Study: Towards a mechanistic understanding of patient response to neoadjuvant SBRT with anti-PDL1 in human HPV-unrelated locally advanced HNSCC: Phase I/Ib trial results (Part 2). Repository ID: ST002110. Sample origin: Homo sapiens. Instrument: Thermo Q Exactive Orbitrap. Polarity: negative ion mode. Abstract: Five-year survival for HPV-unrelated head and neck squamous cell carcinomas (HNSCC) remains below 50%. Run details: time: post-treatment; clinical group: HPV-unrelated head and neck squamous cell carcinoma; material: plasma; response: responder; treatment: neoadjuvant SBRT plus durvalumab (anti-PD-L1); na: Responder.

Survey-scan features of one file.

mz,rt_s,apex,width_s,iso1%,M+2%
225.061,40,6.3e6,2,8,4
101.023,40,2.7e6,2,-,-
161.044,40,2.3e6,2,-,-
119.034,40,2.1e6,2,-,-
71.012,40,2.0e6,2,-,-
103.039,40,1.8e6,2,-,-
143.034,40,1.8e6,2,-,-
291.007,40,1.5e6,1,-,-
88.039,40,1.3e6,2,-,-
223.019,40,7.7e5,1,-,-
156.027,40,7.2e5,2,-,-
239.077,40,6.1e5,2,-,-
131.034,40,6.0e5,1,-,-
305.023,40,5.3e5,1,-,-
177.040,40,4.3e5,1,-,-
170.042,40,2.4e5,1,-,-
131.081,40,2.2e5,1,-,-
262.976,40,2.6e6,2,-,-
276.992,40,2.2e6,1,-,-
180.972,40,2.1e6,2,-,-
194.988,40,2.1e6,1,4,-
344.979,40,2.0e6,1,-,-
209.004,40,1.5e6,1,-,-
358.995,40,1.5e6,1,-,-
412.967,40,1.0e6,1,-,-
426.982,40,8.8e5,1,-,-
373.010,40,8.1e5,1,-,-
508.985,40,5.5e5,1,-,-
154.061,40,4.2e5,1,-,-
293.049,40,4.1e5,1,-,-
455.014,40,2.9e5,1,-,-
387.026,40,2.5e5,1,-,-
523.001,40,2.5e5,1,-,-
114.055,41,2.0e6,1,-,-
380.714,41,1.2e6,2,-,-
358.953,41,4.4e5,2,-,-
209.066,41,2.3e5,2,-,-
126.903,41,2.4e9,2,-,-
568.772,41,2.8e8,2,11,1
440.860,41,2.8e8,2,11,1
398.849,41,9.0e7,2,9,-
526.761,41,7.8e7,2,9,-
312.948,41,4.1e7,2,11,1
458.871,41,3.0e7,2,11,1
276.799,41,1.4e7,2,-,-
792.826,41,4.3e6,2,19,-
129.054,41,2.6e6,2,-,-
486.866,41,1.7e6,2,18,-
590.752,41,1.5e6,1,-,-
670.721,41,1.1e6,2,-,-
115.039,41,8.6e5,2,-,-
400.865,41,8.3e5,2,-,-
455.808,41,7.5e5,1,-,-
468.855,41,6.3e5,1,-,-
594.748,41,5.1e5,2,-,-
224.061,41,4.5e5,2,-,-
338.118,41,3.9e5,2,-,-
672.717,41,3.8e5,2,-,-
131.070,41,3.5e5,2,-,-
172.910,41,2.9e5,1,-,-
680.750,41,5.7e7,2,13,2
203.092,41,2.7e7,2,10,1
586.783,41,2.2e7,2,11,-
472.886,41,1.8e7,2,13,1
694.765,41,1.4e7,2,15,3
612.762,41,1.1e7,2,13,-
194.891,41,3.2e6,2,-,-
481.886,41,2.0e6,1,11,-
130.086,41,1.4e6,2,-,-
83.049,41,1.3e6,2,-,-
116.070,41,1.0e6,2,-,-
502.861,41,8.9e5,2,-,-
462.842,41,8.3e5,2,-,-
135.030,41,7.4e5,2,-,-
180.066,41,7.3e5,2,-,-
117.054,41,5.5e5,2,-,-
838.843,41,5.3e5,1,-,-
253.809,41,4.3e5,2,-,-
476.836,41,3.2e5,1,-,-
751.825,41,2.3e5,2,-,-
271.080,42,1.4e6,2,-,-
634.744,42,1.3e6,2,-,-
636.760,42,1.0e6,2,-,-
716.747,42,7.0e5,3,-,-
208.907,42,6.9e5,2,-,-
164.071,42,6.1e5,2,-,-
212.002,42,5.1e5,2,-,-
696.723,42,4.5e5,3,-,-
198.074,42,4.1e5,2,-,-
703.735,42,3.8e5,3,-,-
285.095,42,3.3e5,1,-,-
184.058,42,2.5e5,3,-,-
762.753,42,7.1e5,3,-,-
776.769,42,2.6e5,2,-,-
119.033,42,2.5e5,2,-,-
143.034,42,2.1e5,2,-,-
748.737,43,2.0e6,4,20,-
702.732,43,1.9e6,3,-,-
770.719,43,1.7e6,3,16,-
838.707,43,8.2e5,3,13,-
